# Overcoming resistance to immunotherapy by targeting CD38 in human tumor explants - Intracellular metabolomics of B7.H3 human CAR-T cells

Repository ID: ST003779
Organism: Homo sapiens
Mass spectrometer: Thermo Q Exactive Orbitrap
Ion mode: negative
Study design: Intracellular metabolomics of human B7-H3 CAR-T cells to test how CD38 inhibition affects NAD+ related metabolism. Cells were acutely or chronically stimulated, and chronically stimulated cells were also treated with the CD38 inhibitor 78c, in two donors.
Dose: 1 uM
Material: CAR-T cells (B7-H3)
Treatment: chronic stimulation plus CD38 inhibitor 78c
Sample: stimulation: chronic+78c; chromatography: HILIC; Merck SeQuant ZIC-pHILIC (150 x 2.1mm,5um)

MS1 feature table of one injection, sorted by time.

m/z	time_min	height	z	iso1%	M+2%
132.056	0.05	3.9e5	-	-	-
147.067	0.19	1.4e6	-	-	-
189.078	0.19	1.2e6	-	-	-
119.025	0.19	1.1e6	-	-	-
162.067	0.19	1.1e6	-	-	-
186.078	0.19	1.1e6	-	-	-
150.067	0.19	1.1e6	-	-	-
177.078	0.19	1.1e6	-	-	-
202.073	0.19	1.1e6	-	-	-
161.047	0.19	1.0e6	-	-	-
187.062	0.19	9.7e5	-	-	-
179.057	0.19	9.5e5	-	-	-
149.047	0.19	9.4e5	-	-	-
160.051	0.19	9.4e5	-	-	-
172.063	0.19	9.3e5	-	-	-
124.051	0.19	9.1e5	-	-	-
198.078	0.19	8.7e5	-	-	-
216.089	0.19	8.5e5	-	-	-
121.041	0.19	8.5e5	-	-	-
173.047	0.19	8.0e5	-	-	-
164.046	0.19	7.7e5	-	-	-
137.035	0.19	7.5e5	-	-	-
135.067	0.19	7.3e5	-	-	-
214.073	0.19	7.3e5	-	-	-
123.056	0.19	7.2e5	-	-	-
146.036	0.19	7.1e5	-	-	-
144.057	0.19	7.1e5	-	-	-
200.094	0.19	7.0e5	-	-	-
201.078	0.19	7.0e5	-	-	-
146.072	0.19	7.0e5	-	-	-
205.073	0.19	7.0e5	-	-	-
191.057	0.19	6.9e5	-	-	-
105.046	0.19	6.9e5	-	-	-
133.041	0.19	6.8e5	-	-	-
178.062	0.19	6.7e5	-	-	-
138.067	0.19	6.6e5	-	-	-
173.083	0.19	6.6e5	-	-	-
166.062	0.19	6.4e5	-	-	-
228.089	0.19	6.4e5	-	-	-
125.035	0.19	6.2e5	-	-	-
152.046	0.19	6.2e5	-	-	-
123.020	0.19	6.2e5	-	-	-
210.078	0.19	6.1e5	-	-	-
158.047	0.19	6.0e5	-	-	-
184.063	0.19	5.9e5	-	-	-
190.073	0.19	5.8e5	-	-	-
150.031	0.19	5.8e5	-	-	-
193.073	0.19	5.8e5	-	-	-
135.056	0.19	5.5e5	-	-	-
185.083	0.19	5.5e5	-	-	-
200.058	0.19	5.4e5	-	-	-
108.020	0.19	5.2e5	-	-	-
225.089	0.19	5.2e5	-	-	-
191.094	0.19	5.1e5	-	-	-
120.020	0.19	5.0e5	-	-	-
174.067	0.19	5.0e5	-	-	-
176.046	0.19	4.9e5	-	-	-
183.067	0.19	4.8e5	-	-	-
116.025	0.19	4.8e5	-	-	-
212.094	0.19	4.7e5	-	-	-
243.100	0.19	4.6e5	-	-	-
188.058	0.19	4.6e5	-	-	-
138.031	0.19	4.6e5	-	-	-
203.094	0.19	4.6e5	-	-	-
213.089	0.19	4.5e5	-	-	-
218.068	0.19	4.4e5	-	-	-
151.051	0.19	4.4e5	-	-	-
159.031	0.19	4.4e5	-	-	-
196.063	0.19	4.3e5	-	-	-
177.042	0.19	4.3e5	-	-	-
111.020	0.19	4.3e5	-	-	-
241.084	0.19	4.2e5	-	-	-
230.104	0.19	4.2e5	-	-	-
108.056	0.19	4.2e5	-	-	-
158.036	0.19	4.1e5	-	-	-
255.100	0.19	4.1e5	-	-	-
217.073	0.19	4.1e5	-	-	-
161.083	0.19	4.0e5	-	-	-
139.051	0.19	4.0e5	-	-	-
135.020	0.19	4.0e5	-	-	-
237.089	0.19	3.9e5	-	-	-
199.062	0.19	3.9e5	-	-	-
160.063	0.19	3.9e5	-	-	-
162.031	0.19	3.8e5	-	-	-
203.057	0.19	3.8e5	-	-	-
190.062	0.19	3.8e5	-	-	-
174.078	0.19	3.7e5	-	-	-
164.083	0.19	3.7e5	-	-	-
182.047	0.19	3.6e5	-	-	-
185.047	0.19	3.5e5	-	-	-
149.083	0.19	3.5e5	-	-	-
226.073	0.19	3.5e5	-	-	-
199.073	0.19	3.4e5	-	-	-
155.036	0.19	3.4e5	-	-	-
135.031	0.19	3.4e5	-	-	-
211.073	0.19	3.4e5	-	-	-
147.031	0.19	3.4e5	-	-	-
149.035	0.19	3.4e5	-	-	-
140.046	0.19	3.4e5	-	-	-
223.073	0.19	3.3e5	-	-	-
136.015	0.19	3.1e5	-	-	-
239.105	0.19	3.1e5	-	-	-
242.104	0.19	3.0e5	-	-	-
169.052	0.19	3.0e5	-	-	-
117.021	0.19	3.0e5	-	-	-
172.052	0.19	3.0e5	-	-	-
143.036	0.19	3.0e5	-	-	-
127.051	0.19	3.0e5	-	-	-
144.020	0.19	2.8e5	-	-	-
217.084	0.19	2.8e5	-	-	-
213.078	0.19	2.8e5	-	-	-
224.094	0.19	2.8e5	-	-	-
126.031	0.19	2.8e5	-	-	-
153.030	0.19	2.7e5	-	-	-
113.035	0.19	2.7e5	-	-	-
188.094	0.19	2.7e5	-	-	-
180.041	0.19	2.7e5	-	-	-
215.093	0.19	2.6e5	-	-	-
189.042	0.19	2.5e5	-	-	-
167.046	0.19	2.3e5	-	-	-
216.052	0.19	2.3e5	-	-	-
141.067	0.19	2.2e5	-	-	-
215.057	0.19	2.2e5	-	-	-
110.024	0.19	2.1e5	-	-	-
212.057	0.19	2.1e5	-	-	-
204.052	0.19	2.0e5	-	-	-
143.082	0.19	1.9e5	-	-	-
201.042	0.19	1.9e5	-	-	-
139.015	0.19	1.9e5	-	-	-
188.046	0.19	1.9e5	-	-	-
174.042	0.19	1.9e5	-	-	-
112.040	0.19	1.7e5	-	-	-
208.072	0.19	1.7e5	-	-	-
141.020	0.19	1.7e5	-	-	-
154.947	0.21	1.5e6	-	-	-
292.891	0.21	7.3e5	-	-	-
310.902	0.21	6.2e5	-	-	-
194.940	0.21	3.4e5	-	-	-
173.957	0.21	3.2e5	-	-	-
254.906	0.21	1.9e5	-	-	-
157.052	0.47	1.5e6	-	-	-
136.051	0.47	1.3e6	-	-	-
175.062	0.47	1.3e6	-	-	-
130.041	0.47	1.3e6	-	-	-
120.056	0.47	1.2e6	-	-	-
159.067	0.47	1.2e6	-	-	-
147.067	0.47	1.1e6	-	-	-
150.067	0.47	8.9e5	-	-	-
232.924	0.47	8.9e5	-	-	-
186.078	0.47	8.8e5	-	-	-
189.078	0.47	8.7e5	-	-	-
119.025	0.47	8.6e5	-	-	-
177.078	0.47	8.3e5	-	-	-
162.067	0.47	8.2e5	-	-	-
161.047	0.47	7.5e5	-	-	-
187.062	0.47	7.4e5	-	-	-
179.057	0.47	7.4e5	-	-	-
202.073	0.47	7.0e5	-	-	-
160.051	0.47	6.8e5	-	-	-
124.051	0.47	6.8e5	-	-	-
172.063	0.47	6.6e5	-	-	-
149.047	0.47	6.6e5	-	-	-
198.078	0.47	6.3e5	-	-	-
216.089	0.47	6.3e5	-	-	-
105.046	0.47	6.3e5	-	-	-
173.047	0.47	6.2e5	-	-	-
214.073	0.47	6.1e5	-	-	-
137.035	0.47	6.0e5	-	-	-
121.041	0.47	6.0e5	-	-	-
164.046	0.47	5.6e5	-	-	-
144.056	0.47	5.6e5	-	-	-
133.041	0.47	5.6e5	-	-	-
173.083	0.47	5.5e5	-	-	-
146.036	0.47	5.5e5	-	-	-
123.056	0.47	5.5e5	-	-	-
146.072	0.47	5.3e5	-	-	-
108.020	0.47	5.2e5	-	-	-
135.067	0.47	5.2e5	-	-	-
200.094	0.47	5.0e5	-	-	-
152.046	0.47	4.8e5	-	-	-
201.078	0.47	4.8e5	-	-	-
166.062	0.47	4.8e5	-	-	-
125.035	0.47	4.8e5	-	-	-
191.057	0.47	4.8e5	-	-	-
150.031	0.47	4.7e5	-	-	-
228.089	0.47	4.6e5	-	-	-
178.062	0.47	4.6e5	-	-	-
225.089	0.47	4.5e5	-	-	-
111.020	0.47	4.4e5	-	-	-
190.073	0.47	4.4e5	-	-	-
205.073	0.47	4.4e5	-	-	-
138.067	0.47	4.2e5	-	-	-
120.020	0.47	4.2e5	-	-	-
184.062	0.47	4.1e5	-	-	-
158.047	0.47	4.1e5	-	-	-
135.056	0.47	4.0e5	-	-	-
210.078	0.47	4.0e5	-	-	-
123.020	0.47	3.9e5	-	-	-
110.036	0.47	3.8e5	-	-	-
191.094	0.47	3.7e5	-	-	-
